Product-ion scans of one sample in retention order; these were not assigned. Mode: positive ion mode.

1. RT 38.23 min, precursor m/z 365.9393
224.1439	21
203.0763	90
200.9541	30
199.9460	67
198.9585	368
197.9507	435
174.0927	29
173.0792	24
172.0762	168
171.1044	31
168.9818	85
167.9888	122
166.9861	999
157.0888	30
128.1438	92
86.0971	24
57.0706	23

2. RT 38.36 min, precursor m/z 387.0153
266.0129	55
235.0489	74
204.0791	34
203.0764	513
202.0689	999
156.1388	40
57.0707	107

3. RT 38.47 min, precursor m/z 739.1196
401.0221	71
173.1186	32
172.1157	999
116.0534	645
59.9911	116
57.0707	209

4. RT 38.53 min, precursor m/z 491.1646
491.1632	203
354.1930	36
251.0610	47
213.1463	73
203.0945	999
202.0863	34
188.0716	47
186.0922	49
175.0988	58
174.0916	758
171.1045	188
160.1313	33
160.0761	247
132.0809	163
89.0605	36
84.8827	42

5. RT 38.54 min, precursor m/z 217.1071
217.1062	999
199.0971	84
174.0847	25
174.0130	31
173.0812	645
160.0230	25
156.0749	23
155.0706	598
142.9963	36
129.0699	28
129.0548	110
123.0236	24
111.1176	183
111.0445	380
105.8637	19
101.0603	67
89.0605	157
85.8903	18
69.0707	243
64.9557	19
57.0706	37
55.0550	23

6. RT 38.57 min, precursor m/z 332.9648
332.9647	704
257.0201	22
240.2682	31
185.1166	36
167.9902	30
166.9860	999
165.9788	29
149.9921	28
119.0860	37
95.0862	34
89.0604	27
85.1021	29
83.0863	33
57.0706	42

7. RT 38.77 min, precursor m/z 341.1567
341.1561	999
177.8028	60
166.0257	59
123.1176	122
116.0532	105
109.1014	81
95.0861	118
90.0949	85
85.1019	69
81.0705	70
76.9044	68
71.0861	112
69.0707	65
57.0706	136

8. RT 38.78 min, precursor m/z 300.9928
300.9927	999
241.2359	106
240.2326	941
165.9776	130
83.0861	25
71.0862	19
62.0608	20
57.0704	25

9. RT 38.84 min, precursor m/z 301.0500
273.0282	182
256.0224	29
255.0178	382
241.2361	108
240.2325	999
165.9783	78
109.1018	33
97.1016	33
85.1017	31
81.0702	32
71.0862	34
69.0706	31
57.0706	46

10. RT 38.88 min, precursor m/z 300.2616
273.0286	178
255.0179	366
240.2326	999
165.9779	58
109.1019	24
97.1019	29
95.0862	32
83.0865	21
81.0706	21
71.0862	23
57.0707	29

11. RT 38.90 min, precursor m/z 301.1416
301.1389	126
273.0287	292
256.0216	55
255.0180	685
241.2363	106
240.2325	999
237.0078	64
165.9785	52
95.0862	22
57.0706	46

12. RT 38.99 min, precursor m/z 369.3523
295.8844	999
147.0614	863
135.1178	971
109.1015	951
105.1218	944

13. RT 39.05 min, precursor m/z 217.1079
217.1054	999
199.0971	30
174.0842	19
173.0811	429
160.0228	21
155.0704	478
142.9965	26
129.0548	103
111.1172	110
111.0446	272
101.0601	78
89.0602	108
83.0499	25
69.0707	130
57.0706	27
55.0550	36

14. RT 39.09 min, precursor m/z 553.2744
553.2727	999
474.3206	95
473.3178	561
429.2909	130
395.6543	19
385.2629	37
347.7694	19
315.1139	23
314.1084	88
284.2083	20
283.2657	20
238.0558	201
237.0636	278
236.0600	582
233.0702	80
216.8350	19
174.1113	38
173.1193	236
172.1157	789
141.1730	18
116.0535	235
94.0947	18
89.0608	21
85.1017	21

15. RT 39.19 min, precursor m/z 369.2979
369.2988	999
264.7676	63
202.0680	84
150.1922	46

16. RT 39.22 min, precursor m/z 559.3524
321.1250	78
320.1224	129
238.0556	419
237.0628	508
236.0600	743
204.0878	37
174.1114	120
173.1193	410
172.1158	999
133.0863	77
118.0489	33
117.0572	48
116.0534	280
89.0604	157
85.1020	36

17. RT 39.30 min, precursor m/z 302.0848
288.1396	27
241.2359	116
240.2326	694
235.0666	72
204.0981	113
203.0945	999
188.0713	55
187.0993	35
186.0916	28
175.0985	107
174.0916	457
172.1079	35
171.1045	265
160.0760	214
158.0966	37
132.0812	107
123.1170	32
97.1016	28
95.0862	25
83.0862	36
81.0705	28
71.0862	32
69.0705	32
57.0706	43

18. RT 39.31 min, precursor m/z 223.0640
223.0644	28
189.1323	24
181.0501	72
180.1272	166
177.0550	308
171.1229	25
167.9942	114
150.0276	32
149.0237	999
143.0730	32
123.1169	28
116.0021	21
109.1017	36
105.0343	23
97.9922	23
95.0860	34
81.0709	27
73.0655	36
69.0707	22
57.0707	80
56.9656	94

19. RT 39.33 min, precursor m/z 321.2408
321.2383	999
203.0945	348
174.0924	312
172.0761	440
149.0233	400
130.1588	193
123.1172	206
116.9801	195
98.9847	506
84.0813	478
80.0947	206
71.0860	263
70.8930	193

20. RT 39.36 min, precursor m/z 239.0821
239.0843	999
222.0402	25
221.0716	129
167.9940	22
163.0758	121
123.1170	27
109.1014	58
105.0338	99
97.1018	23
95.0861	122
89.0600	25
85.1018	62
83.0861	33
81.0704	99
72.0450	58
71.0863	123
69.0705	65
67.0548	32
59.0499	73
57.0707	160

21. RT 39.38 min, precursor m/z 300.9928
300.9926	633
288.1388	22
241.2362	44
240.2325	483
235.0660	65
204.0981	50
203.0945	999
188.0710	65
175.0996	144
174.0917	429
171.1043	151
165.9779	20
160.0762	203
132.0813	90
97.1015	22

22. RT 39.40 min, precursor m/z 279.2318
279.2321	61
265.0963	57
264.0932	612
174.0923	26
173.0793	45
172.0760	414
171.1048	98
171.0139	26
170.0974	31
157.0891	151
150.0275	37
149.0237	999
125.0603	35
57.0708	139

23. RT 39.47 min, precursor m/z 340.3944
340.3945	999
322.0336	88
252.8167	52
182.1005	48
69.0704	56
57.0706	67

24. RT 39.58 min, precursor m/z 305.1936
235.0665	55
220.9906	148
204.0972	32
203.0944	999
188.0703	40
187.0991	29
186.0921	32
175.0992	125
174.0915	477
171.1034	128
160.0759	222
132.0809	122
84.0817	31

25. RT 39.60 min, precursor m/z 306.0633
235.0660	100
234.0573	21
220.9904	89
204.0979	79
203.0945	999
188.0710	76
187.0992	20
186.0920	26
175.0983	160
174.0916	464
172.1071	24
172.0759	62
171.1048	333
160.0759	237
158.0965	23
156.0809	24
132.0808	91

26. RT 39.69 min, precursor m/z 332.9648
332.9645	730
317.7157	23
317.3501	20
303.2466	24
240.2688	33
171.0996	25
166.9861	999
165.9793	22
98.0824	26
91.0548	27
89.0603	50
62.9995	29
57.0708	24

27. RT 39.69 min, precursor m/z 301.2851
288.1377	36
282.2796	40
241.2359	49
240.2326	368
235.0666	69
204.0979	61
203.0944	999
188.0706	72
187.0987	26
186.0914	32
175.0994	126
174.0918	450
171.1046	311
165.9781	28
160.0759	238
158.0966	32
156.0807	21
132.0812	112

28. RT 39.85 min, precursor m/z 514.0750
315.1129	116
314.1087	999
292.1658	23
250.1468	112
235.1236	135
172.1162	26
133.0861	22
89.0605	80
85.9735	25
81.9393	26

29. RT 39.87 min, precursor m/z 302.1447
285.9007	22
285.1733	54
241.2358	144
240.2330	521
235.0668	23
229.7400	21
204.0974	100
203.0944	999
188.0705	45
175.0987	97
174.0917	382
171.1044	418
160.0760	258
132.0809	95
111.1161	22
89.0602	25
88.0223	29
83.0862	26
57.0708	36

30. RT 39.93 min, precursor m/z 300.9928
300.9927	999
282.2798	119
241.2356	75
240.2325	749
235.0666	17
203.0946	357
175.0994	25
174.0918	173
171.1040	148
165.9784	103
160.0759	67
132.0808	26
97.1017	23
95.0856	21
81.0705	16
72.0453	16
71.0863	22
69.0705	53
57.0708	29

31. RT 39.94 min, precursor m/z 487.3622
487.3624	999
390.6906	31
342.3053	27
302.0627	28
272.2556	27
248.7598	26
195.1237	44
89.0603	48

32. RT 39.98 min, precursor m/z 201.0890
177.9562	763
165.0916	550
155.9749	674
95.0862	510
84.9603	481
78.9680	500
69.0706	969
66.0950	504
57.0706	999

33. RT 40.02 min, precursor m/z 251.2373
237.0615	126
236.0618	999
171.1047	66
59.0499	54

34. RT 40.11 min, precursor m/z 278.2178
278.2171	32
264.0930	999
174.0917	32
172.0760	692
171.1044	202
170.0972	28
157.0889	199
149.0237	859
123.1170	25
95.0861	20
57.0707	179

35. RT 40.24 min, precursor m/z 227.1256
227.1257	999
147.8162	49
63.0011	55
57.0708	93

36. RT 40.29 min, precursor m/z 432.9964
329.2368	32
297.9500	24
213.1461	30
208.9522	29
185.0808	172
173.1194	30
172.1158	999
149.0241	21
129.0182	50
116.0533	911
98.9848	275
89.0602	31
85.1019	37
81.8672	26
75.0005	34
71.0863	37
67.0548	25

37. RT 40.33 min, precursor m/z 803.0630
471.1076	93
432.9960	23
173.1185	59
172.1158	999
116.0534	684
59.9911	117
57.0707	259

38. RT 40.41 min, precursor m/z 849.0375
390.6748	57
173.1190	54
172.1155	920
116.0534	999
66.0933	46
59.9909	232

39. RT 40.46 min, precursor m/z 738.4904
729.3065	27
456.9260	26
451.7893	26
449.3253	24
348.2075	23
253.7843	24
232.0802	27
173.1192	48
172.1158	999
172.0582	23
156.1380	189
116.0533	497
114.9806	29
59.9911	46
57.0708	335

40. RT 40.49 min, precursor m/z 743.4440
383.2156	87
173.1190	58
172.1157	999
116.0533	550
59.9911	87
57.0707	163

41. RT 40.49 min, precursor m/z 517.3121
383.2171	41
249.2934	29
172.1156	999
157.0846	124
116.0533	643
108.8863	31
107.9915	33
89.9730	36
71.8810	30
59.9910	63
57.0707	180

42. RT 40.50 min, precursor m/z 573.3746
383.2162	46
236.0597	189
213.1463	179
204.0879	437
173.1187	21
172.1157	999
130.0684	30
128.1436	62
116.0533	724
89.0426	73

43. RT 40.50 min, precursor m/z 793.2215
471.1060	163
432.9928	22
173.1189	62
172.1158	999
156.1387	34
116.0533	692
59.9911	141
57.0707	312

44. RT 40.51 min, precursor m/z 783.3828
471.1060	185
439.1328	61
424.1586	65
423.1567	590
395.1611	75
352.1073	111
208.0753	26
173.1187	60
172.1158	818
157.1410	24
156.1387	999
128.1432	70
116.0534	299

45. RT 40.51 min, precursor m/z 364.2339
253.0724	103
252.0692	999
237.0457	127
174.1112	37
172.1159	44
156.1387	25
118.0491	52
116.0533	59
57.0714	112

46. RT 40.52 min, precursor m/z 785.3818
634.1087	37
473.1040	193
425.1560	488
424.1615	59
423.1556	181
354.1066	66
192.1048	38
173.1188	71
172.7924	36
172.1158	833
157.1415	74
156.1387	999
116.0537	347

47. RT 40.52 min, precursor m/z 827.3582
770.0246	39
674.4075	40
546.2246	42
380.3842	38
206.8822	35
176.1807	40
172.1158	580
156.1386	999
116.0534	435

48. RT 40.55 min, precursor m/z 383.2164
174.1113	54
173.1193	176
172.1157	561
118.0491	77
117.0570	111
116.0533	999
59.9911	254
58.0741	53
57.0707	525

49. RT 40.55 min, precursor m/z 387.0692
295.2828	62
245.1483	55
208.8314	56
175.1157	69
174.1116	91
172.1156	109
156.1386	410
118.0492	80
116.0535	123
57.0708	999

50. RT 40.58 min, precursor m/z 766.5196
258.9549	53
173.1184	54
172.1158	999
156.1387	259
116.0533	566
98.0844	57
59.9911	61
57.0707	331

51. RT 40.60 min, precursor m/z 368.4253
368.4257	999
328.6603	24
256.0694	59
245.2221	15
212.9765	15
203.0766	129
202.0696	123
188.0529	27
100.1025	16
57.0706	37

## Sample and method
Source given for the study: environmental samples
Material: fracking fluid
Method: amino acid targeted analysis
Dataset: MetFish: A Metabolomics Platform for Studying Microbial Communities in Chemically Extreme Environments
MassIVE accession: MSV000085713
